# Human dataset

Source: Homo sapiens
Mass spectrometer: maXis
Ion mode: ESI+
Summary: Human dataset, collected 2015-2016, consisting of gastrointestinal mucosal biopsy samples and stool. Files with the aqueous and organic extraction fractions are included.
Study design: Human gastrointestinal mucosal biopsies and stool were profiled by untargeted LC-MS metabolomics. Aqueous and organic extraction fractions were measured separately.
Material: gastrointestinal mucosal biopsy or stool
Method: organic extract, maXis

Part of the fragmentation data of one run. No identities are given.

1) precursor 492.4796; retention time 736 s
224.2377 Th / 13
232.9002 Th / 8
236.2391 Th / 100
236.2722 Th / 13
237.2443 Th / 16
252.2663 Th / 18
254.2543 Th / 15
264.2694 Th / 36
265.2705 Th / 10
282.2788 Th / 12

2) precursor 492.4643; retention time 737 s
117.1250 Th / 5
184.0678 Th / 5
236.2320 Th / 100
237.2345 Th / 21
252.2605 Th / 8
254.2412 Th / 20
264.2626 Th / 25
265.2677 Th / 7
282.2708 Th / 7
492.4638 Th / 5

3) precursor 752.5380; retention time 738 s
184.0688 Th / 100
307.2906 Th / 7
361.2635 Th / 29
362.2672 Th / 7
363.2794 Th / 12
364.2798 Th / 4
392.2812 Th / 12
609.5080 Th / 5
613.5342 Th / 4

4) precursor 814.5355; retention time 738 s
146.9797 Th / 5
184.0688 Th / 100
185.0718 Th / 20
186.0736 Th / 9
629.5316 Th / 28
630.5361 Th / 13
810.5737 Th / 5
811.5687 Th / 4

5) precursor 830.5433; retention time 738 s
146.9780 Th / 20
184.0692 Th / 100
185.0746 Th / 6
625.4977 Th / 8
626.5020 Th / 4
647.4831 Th / 23
648.4884 Th / 13
771.4731 Th / 19
772.4775 Th / 7
830.5444 Th / 19

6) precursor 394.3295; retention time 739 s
57.0809 Th / 1
106.0600 Th / 2
134.0910 Th / 20
135.0933 Th / 4
184.0612 Th / 2
281.2052 Th / 1
283.7810 Th / 1
322.2392 Th / 3
323.2469 Th / 5
394.3307 Th / 100

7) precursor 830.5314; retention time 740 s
146.9763 Th / 29
184.0661 Th / 100
185.0675 Th / 11
339.2772 Th / 9
625.4872 Th / 9
647.4705 Th / 39
648.4771 Th / 17
771.4614 Th / 31
772.4664 Th / 10
830.5309 Th / 29

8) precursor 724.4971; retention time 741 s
184.0662 Th / 31
203.1711 Th / 12
266.2741 Th / 11
269.2154 Th / 8
279.2563 Th / 13
330.2664 Th / 6
361.2589 Th / 100
362.2622 Th / 26
364.2460 Th / 26
583.4829 Th / 8

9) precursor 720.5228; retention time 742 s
184.0663 Th / 100
185.0697 Th / 7
203.1701 Th / 5
266.2741 Th / 7
269.2138 Th / 5
279.2567 Th / 6
361.2591 Th / 37
364.2459 Th / 11
720.5216 Th / 4

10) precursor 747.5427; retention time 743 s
109.0971 Th / 7
135.1119 Th / 7
184.0659 Th / 100
185.0695 Th / 9
339.2741 Th / 7
387.2731 Th / 28
603.5068 Th / 15
604.5065 Th / 11
605.5238 Th / 67
606.5273 Th / 35

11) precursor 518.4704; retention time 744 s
250.2404 Th / 13
256.2630 Th / 4
262.2418 Th / 100
263.2440 Th / 29
264.2504 Th / 6
280.2519 Th / 10
281.2524 Th / 7

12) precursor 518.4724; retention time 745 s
121.0952 Th / 6
250.2469 Th / 8
262.2432 Th / 100
263.2447 Th / 25
264.2574 Th / 13
280.2531 Th / 14
281.2527 Th / 5

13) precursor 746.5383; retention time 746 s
184.0663 Th / 100
185.0681 Th / 7
308.2845 Th / 5
387.2746 Th / 14
602.4986 Th / 8
603.5061 Th / 12
604.5123 Th / 5
605.5248 Th / 65
606.5281 Th / 29
607.5313 Th / 6

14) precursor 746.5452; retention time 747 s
184.0676 Th / 100
185.0706 Th / 8
265.2438 Th / 5
308.2828 Th / 5
361.2618 Th / 8
387.2773 Th / 11
603.5118 Th / 8
605.5294 Th / 53
606.5325 Th / 27
607.5342 Th / 7

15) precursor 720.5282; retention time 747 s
124.9971 Th / 6
184.0680 Th / 100
185.0705 Th / 9
203.1740 Th / 6
266.2761 Th / 8
279.2587 Th / 9
361.2614 Th / 38
364.2514 Th / 13
579.5108 Th / 6
720.5298 Th / 5

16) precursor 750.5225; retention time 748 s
184.0685 Th / 62
203.1744 Th / 15
361.2643 Th / 100
362.2661 Th / 19
387.2791 Th / 41
390.2655 Th / 11
392.2819 Th / 13
605.5325 Th / 10
606.5346 Th / 32
607.5362 Th / 10

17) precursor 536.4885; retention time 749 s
236.2310 Th / 6
250.2454 Th / 14
252.2670 Th / 6
262.2459 Th / 100
263.2471 Th / 15
264.2628 Th / 35
265.2670 Th / 6
280.2569 Th / 14
281.2558 Th / 4
518.4813 Th / 6

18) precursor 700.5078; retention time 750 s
184.0695 Th / 7
279.2606 Th / 11
306.2742 Th / 8
313.2639 Th / 12
337.2650 Th / 100
338.2679 Th / 25
339.2774 Th / 30
340.2852 Th / 8
364.2534 Th / 30
559.4910 Th / 11

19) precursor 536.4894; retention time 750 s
106.0460 Th / 10
119.0821 Th / 10
133.0983 Th / 11
262.2453 Th / 100
263.2473 Th / 14
264.2631 Th / 60
265.2659 Th / 13
280.2537 Th / 19
282.2710 Th / 35
518.4894 Th / 10

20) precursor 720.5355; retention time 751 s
133.0988 Th / 6
184.0686 Th / 100
185.0713 Th / 9
203.1744 Th / 5
279.2627 Th / 7
313.2629 Th / 6
361.2640 Th / 28
364.2495 Th / 11
579.5174 Th / 21
720.5317 Th / 5

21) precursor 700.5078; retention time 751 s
123.1145 Th / 9
266.2770 Th / 14
279.2611 Th / 10
313.2641 Th / 17
337.2649 Th / 100
338.2679 Th / 26
339.2784 Th / 28
364.2529 Th / 25
365.2526 Th / 7
559.4832 Th / 8

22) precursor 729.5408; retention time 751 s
184.0692 Th / 54
294.3120 Th / 16
337.2647 Th / 100
338.2667 Th / 32
339.2795 Th / 75
392.2827 Th / 22
585.5063 Th / 21
586.5153 Th / 19
587.5184 Th / 13
589.5046 Th / 30

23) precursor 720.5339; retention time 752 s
124.9962 Th / 7
184.0684 Th / 100
185.0715 Th / 8
203.1744 Th / 8
266.2786 Th / 7
361.2634 Th / 31
364.2517 Th / 8
577.5033 Th / 5
579.5188 Th / 13
580.5253 Th / 6

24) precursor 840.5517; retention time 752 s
184.0679 Th / 100
185.0725 Th / 10
267.2608 Th / 7
389.2937 Th / 8
651.5117 Th / 7
653.5287 Th / 8
655.5485 Th / 62
656.5491 Th / 27
657.5590 Th / 7
838.6058 Th / 7

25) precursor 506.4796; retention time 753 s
155.0616 Th / 5
238.2490 Th / 11
239.2498 Th / 6
250.2467 Th / 100
250.2998 Th / 7
251.2491 Th / 14
264.2639 Th / 14
265.2682 Th / 7
268.2585 Th / 12
269.2637 Th / 9

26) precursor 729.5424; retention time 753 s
184.0697 Th / 45
337.2650 Th / 100
338.2669 Th / 31
339.2800 Th / 71
340.2845 Th / 26
392.2805 Th / 31
585.5091 Th / 22
587.5267 Th / 18
589.5039 Th / 34
590.5084 Th / 23

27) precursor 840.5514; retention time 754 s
184.0682 Th / 93
203.1762 Th / 11
341.2962 Th / 9
389.2951 Th / 9
651.5178 Th / 12
652.5191 Th / 13
653.5298 Th / 10
655.5484 Th / 100
656.5514 Th / 46
657.5577 Th / 19

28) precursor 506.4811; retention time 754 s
238.2481 Th / 11
250.2470 Th / 100
251.2496 Th / 14
264.2629 Th / 13
268.2579 Th / 22
269.2584 Th / 4

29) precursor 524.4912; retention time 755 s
238.2474 Th / 12
250.2476 Th / 100
251.2499 Th / 16
264.2619 Th / 9
268.2577 Th / 15

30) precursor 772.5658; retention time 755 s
184.0691 Th / 100
185.0721 Th / 14
629.5325 Th / 12
630.5407 Th / 5
631.5491 Th / 8

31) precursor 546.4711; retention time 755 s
104.1044 Th / 12
165.0900 Th / 9
176.1123 Th / 10
184.0661 Th / 9
216.1456 Th / 9
229.7521 Th / 12
264.2571 Th / 11
282.2662 Th / 11
341.3173 Th / 9
546.4722 Th / 100

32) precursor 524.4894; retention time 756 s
238.2469 Th / 12
250.2472 Th / 100
251.2498 Th / 18
264.2618 Th / 9
268.2570 Th / 14
269.2614 Th / 4

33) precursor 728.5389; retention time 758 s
184.0698 Th / 15
337.2650 Th / 100
338.2688 Th / 28
339.2793 Th / 39
340.2848 Th / 15
362.2728 Th / 12
363.2767 Th / 18
390.2703 Th / 14
585.5144 Th / 19
589.5025 Th / 24

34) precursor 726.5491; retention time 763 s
135.1190 Th / 22
337.2781 Th / 100
338.2810 Th / 38
339.2918 Th / 31
361.2792 Th / 41
362.2796 Th / 17
363.2931 Th / 76
364.2655 Th / 39
364.2894 Th / 20
583.5170 Th / 14

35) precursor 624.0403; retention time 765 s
393.9734 Th / 5
477.9939 Th / 6
540.0111 Th / 13
558.0225 Th / 4
622.0359 Th / 100

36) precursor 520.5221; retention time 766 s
252.2765 Th / 11
253.2841 Th / 5
256.2750 Th / 6
264.2750 Th / 100
265.2781 Th / 30
266.2862 Th / 5
282.2876 Th / 19
520.5271 Th / 4

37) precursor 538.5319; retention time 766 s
252.2754 Th / 12
264.2761 Th / 100
265.2788 Th / 22
282.2864 Th / 17

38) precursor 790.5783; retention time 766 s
184.0785 Th / 100
185.0810 Th / 11
267.2759 Th / 5
605.5649 Th / 24
606.5670 Th / 14
788.6354 Th / 8

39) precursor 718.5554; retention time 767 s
184.0779 Th / 38
239.2422 Th / 15
265.2585 Th / 13
308.3000 Th / 15
313.2791 Th / 9
339.2984 Th / 14
577.5318 Th / 100
578.5380 Th / 45
579.5446 Th / 15
580.5441 Th / 8

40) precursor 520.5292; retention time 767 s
252.2769 Th / 17
253.2816 Th / 5
264.2791 Th / 100
265.2815 Th / 23
282.2894 Th / 21
283.2922 Th / 5

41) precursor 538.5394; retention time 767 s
252.2786 Th / 13
264.2804 Th / 100
265.2825 Th / 22
282.2902 Th / 16

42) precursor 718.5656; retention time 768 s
109.1049 Th / 7
123.1198 Th / 6
137.1363 Th / 7
184.0813 Th / 24
239.2481 Th / 10
265.2625 Th / 10
339.3050 Th / 9
577.5396 Th / 100
578.5430 Th / 38
579.5516 Th / 8

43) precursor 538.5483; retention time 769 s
252.2826 Th / 24
253.2853 Th / 4
264.2857 Th / 100
264.8151 Th / 4
265.2867 Th / 44
282.2947 Th / 34
283.2979 Th / 6
520.5360 Th / 5

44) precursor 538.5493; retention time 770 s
252.2831 Th / 24
264.2860 Th / 100
265.2874 Th / 40
282.2955 Th / 32
283.2981 Th / 5
520.5375 Th / 4

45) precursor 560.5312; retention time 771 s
184.0836 Th / 4
263.2739 Th / 4
281.3121 Th / 5
282.2928 Th / 3
291.2877 Th / 3
385.6692 Th / 5
414.0130 Th / 3
465.1534 Th / 3
542.5092 Th / 4
560.5323 Th / 100

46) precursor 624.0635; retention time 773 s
456.0115 Th / 4
478.0116 Th / 5
540.0334 Th / 14
558.0449 Th / 4
622.0598 Th / 100

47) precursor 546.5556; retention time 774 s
109.1125 Th / 4
250.2679 Th / 15
262.2678 Th / 100
263.2712 Th / 19
264.2819 Th / 19
265.2937 Th / 10
280.2777 Th / 12
281.2815 Th / 5
282.2960 Th / 7
546.5534 Th / 7

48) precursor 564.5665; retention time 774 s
250.2670 Th / 13
262.2690 Th / 100
263.2716 Th / 19
264.2837 Th / 22
265.2874 Th / 4
280.2800 Th / 17

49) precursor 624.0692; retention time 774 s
393.9937 Th / 4
478.0159 Th / 6
540.0366 Th / 16
558.0484 Th / 6
622.0656 Th / 100

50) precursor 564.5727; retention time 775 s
250.2705 Th / 12
252.2856 Th / 9
262.2711 Th / 100
263.2741 Th / 18
264.2868 Th / 63
265.2896 Th / 12
280.2834 Th / 15
282.2976 Th / 12
546.5618 Th / 6

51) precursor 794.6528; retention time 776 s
98.9914 Th / 6
125.0125 Th / 6
184.0863 Th / 100
185.0912 Th / 14
186.0896 Th / 10
188.1725 Th / 6
352.3171 Th / 7
606.5885 Th / 10
607.5964 Th / 11
794.6507 Th / 6

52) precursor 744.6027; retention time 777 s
135.1257 Th / 8
184.0853 Th / 42
265.2672 Th / 11
308.3142 Th / 7
337.2917 Th / 9
339.3133 Th / 7
603.5731 Th / 100
604.5764 Th / 35
605.5882 Th / 65
606.5923 Th / 21

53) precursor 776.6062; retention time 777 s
184.0853 Th / 100
185.0887 Th / 19
294.3320 Th / 16
307.3225 Th / 20
385.3006 Th / 73
386.3024 Th / 20
389.3296 Th / 22
392.3171 Th / 25
632.5930 Th / 12
773.6293 Th / 16

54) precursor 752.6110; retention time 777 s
135.1253 Th / 19
149.1467 Th / 21
269.2451 Th / 22
279.2882 Th / 17
361.3009 Th / 25
364.2942 Th / 19
387.3129 Th / 19
389.3289 Th / 100
390.3358 Th / 40
391.3327 Th / 17

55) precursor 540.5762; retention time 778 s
254.3037 Th / 14
256.2834 Th / 65
257.2870 Th / 11
264.2882 Th / 15
266.3049 Th / 57
267.3075 Th / 12
284.3170 Th / 100
285.3196 Th / 20
522.5637 Th / 83
523.5671 Th / 39

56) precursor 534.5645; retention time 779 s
109.1124 Th / 9
150.0393 Th / 9
262.2805 Th / 12
264.2870 Th / 56
266.3010 Th / 13
278.3056 Th / 100
279.3062 Th / 29
280.2863 Th / 43
296.3136 Th / 26
516.5538 Th / 10

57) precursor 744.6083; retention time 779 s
109.1088 Th / 11
184.0873 Th / 16
263.2559 Th / 12
265.2724 Th / 12
337.2974 Th / 10
339.3203 Th / 8
603.5776 Th / 100
604.5831 Th / 43
605.5932 Th / 53
606.5948 Th / 14

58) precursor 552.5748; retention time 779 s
264.2891 Th / 7
266.3049 Th / 12
278.3057 Th / 100
279.3088 Th / 22
296.3171 Th / 22
534.5617 Th / 4

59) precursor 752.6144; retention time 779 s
117.0774 Th / 14
279.2895 Th / 16
358.3352 Th / 12
361.3012 Th / 17
363.3084 Th / 15
364.2921 Th / 12
389.3346 Th / 100
390.3360 Th / 39
392.3256 Th / 13
488.4530 Th / 11

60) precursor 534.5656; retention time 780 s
76.9256 Th / 5
193.1754 Th / 6
252.2871 Th / 7
264.2888 Th / 40
266.3062 Th / 17
278.3059 Th / 100
279.3090 Th / 16
280.2856 Th / 17
282.3063 Th / 9
296.3168 Th / 22

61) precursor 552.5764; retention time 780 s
250.2707 Th / 4
264.2892 Th / 17
265.2921 Th / 4
266.3053 Th / 12
278.3059 Th / 100
279.3094 Th / 22
282.3028 Th / 5
296.3172 Th / 18

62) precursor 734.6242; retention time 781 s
125.0087 Th / 6
137.1510 Th / 4
184.0883 Th / 100
185.0914 Th / 10
734.6238 Th / 11

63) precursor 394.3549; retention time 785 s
71.8965 Th / 12
134.0970 Th / 10
138.0648 Th / 10
195.0761 Th / 12
201.1642 Th / 10
281.2134 Th / 9
289.9842 Th / 9
312.1980 Th / 12
323.2715 Th / 10
394.3563 Th / 100

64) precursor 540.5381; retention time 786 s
252.2724 Th / 13
264.2708 Th / 100
265.2714 Th / 36
268.2991 Th / 22
281.2953 Th / 11
282.2785 Th / 43
283.2834 Th / 18
284.2985 Th / 19
300.2877 Th / 21
540.5443 Th / 12

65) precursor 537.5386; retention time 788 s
262.2656 Th / 4
264.2704 Th / 17
281.2969 Th / 22
282.2819 Th / 100
283.2848 Th / 21
284.2872 Th / 5
299.3091 Th / 24
535.3256 Th / 4

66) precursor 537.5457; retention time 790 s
264.2747 Th / 9
281.3008 Th / 21
282.2855 Th / 100
283.2882 Th / 25
299.3112 Th / 26
300.3130 Th / 5

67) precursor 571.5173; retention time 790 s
150.1431 Th / 9
151.0750 Th / 11
178.1202 Th / 12
285.2874 Th / 12
298.2878 Th / 10
316.2936 Th / 10
403.3665 Th / 10
520.4322 Th / 11
569.4435 Th / 10
571.5195 Th / 100

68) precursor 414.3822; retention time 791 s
107.0626 Th / 12
116.0575 Th / 9
151.0725 Th / 11
194.9480 Th / 10
246.9765 Th / 12
254.2105 Th / 11
291.1422 Th / 9
327.2001 Th / 10
356.8073 Th / 10
414.3802 Th / 100

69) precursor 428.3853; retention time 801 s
121.0671 Th / 8
135.1180 Th / 6
165.0937 Th / 6
177.0962 Th / 5
190.9867 Th / 6
356.2437 Th / 7
403.2695 Th / 6
412.3452 Th / 8
426.3718 Th / 5
428.3878 Th / 100

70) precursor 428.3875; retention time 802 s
151.1178 Th / 5
164.0735 Th / 6
213.0665 Th / 7
215.7938 Th / 5
251.1773 Th / 6
268.7278 Th / 6
291.8547 Th / 6
325.2572 Th / 6
412.3553 Th / 6
428.3882 Th / 100

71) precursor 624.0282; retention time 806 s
331.9524 Th / 4
475.9878 Th / 4
477.9848 Th / 6
540.0023 Th / 15
558.0132 Th / 6
622.0256 Th / 100
624.0281 Th / 6

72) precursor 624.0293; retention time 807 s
393.9680 Th / 4
477.9846 Th / 7
540.0034 Th / 15
558.0167 Th / 7
622.0246 Th / 100

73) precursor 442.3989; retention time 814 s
163.1084 Th / 6
185.1325 Th / 6
186.1102 Th / 8
213.0007 Th / 5
269.1002 Th / 4
357.0284 Th / 6
370.3025 Th / 6
413.2012 Th / 7
440.3198 Th / 5
442.3966 Th / 100

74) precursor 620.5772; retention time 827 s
236.2319 Th / 32
254.2358 Th / 17
262.2466 Th / 100
309.9436 Th / 16
353.9503 Th / 12
455.9686 Th / 18
475.9789 Th / 19
477.9775 Th / 18
539.9912 Th / 60
558.0031 Th / 17

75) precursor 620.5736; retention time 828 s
236.2284 Th / 23
262.2447 Th / 100
263.2478 Th / 12
264.2616 Th / 14
280.2534 Th / 12
393.9608 Th / 15
415.9520 Th / 13
475.9793 Th / 14
477.9714 Th / 38
539.9908 Th / 37

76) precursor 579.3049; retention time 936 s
170.0361 Th / 11
263.1063 Th / 9
282.2619 Th / 13
305.1348 Th / 10
439.2603 Th / 10
533.8644 Th / 10
577.2877 Th / 11
577.3199 Th / 11
577.3742 Th / 10
579.3019 Th / 100

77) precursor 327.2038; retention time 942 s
118.9589 Th / 15
224.8511 Th / 15
228.8791 Th / 15
230.8522 Th / 26
232.8489 Th / 16
233.8798 Th / 24
235.8820 Th / 25
243.8667 Th / 24
286.2303 Th / 16
327.2055 Th / 100

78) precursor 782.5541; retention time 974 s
146.9797 Th / 100
184.0707 Th / 36
577.5081 Th / 26
578.5140 Th / 11
599.4903 Th / 52
600.4941 Th / 23
723.4808 Th / 42
724.4830 Th / 23
725.4867 Th / 5
782.5522 Th / 71

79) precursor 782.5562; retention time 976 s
146.9801 Th / 100
184.0708 Th / 38
577.5096 Th / 27
578.5145 Th / 10
599.4924 Th / 40
600.4958 Th / 18
601.4966 Th / 5
723.4822 Th / 38
724.4855 Th / 18
782.5543 Th / 55

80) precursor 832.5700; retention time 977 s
146.9796 Th / 75
184.0712 Th / 50
341.3020 Th / 11
627.5258 Th / 19
649.5063 Th / 100
650.5085 Th / 47
651.5162 Th / 10
773.4943 Th / 73
774.5021 Th / 28
832.5671 Th / 86

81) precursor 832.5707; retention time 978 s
146.9799 Th / 89
184.0715 Th / 63
627.5242 Th / 23
628.5272 Th / 13
649.5073 Th / 95
650.5090 Th / 46
652.5904 Th / 13
773.4974 Th / 67
774.5008 Th / 28
832.5697 Th / 100

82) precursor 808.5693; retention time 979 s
146.9795 Th / 31
184.0712 Th / 100
185.0736 Th / 5
603.5234 Th / 8
625.5060 Th / 16
626.5095 Th / 7
749.4958 Th / 13
750.5004 Th / 6
808.5696 Th / 22

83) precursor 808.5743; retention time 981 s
146.9804 Th / 30
184.0723 Th / 100
603.5281 Th / 7
604.5317 Th / 4
625.5089 Th / 14
626.5125 Th / 7
749.5005 Th / 14
750.5042 Th / 7
808.5728 Th / 18

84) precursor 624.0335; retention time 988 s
477.9897 Th / 4
540.0045 Th / 11
622.0285 Th / 100

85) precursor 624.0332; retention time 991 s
393.9700 Th / 4
477.9886 Th / 5
540.0045 Th / 11
558.0150 Th / 4
622.0287 Th / 100

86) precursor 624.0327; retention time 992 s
393.9684 Th / 4
477.9888 Th / 6
540.0049 Th / 12
622.0287 Th / 100
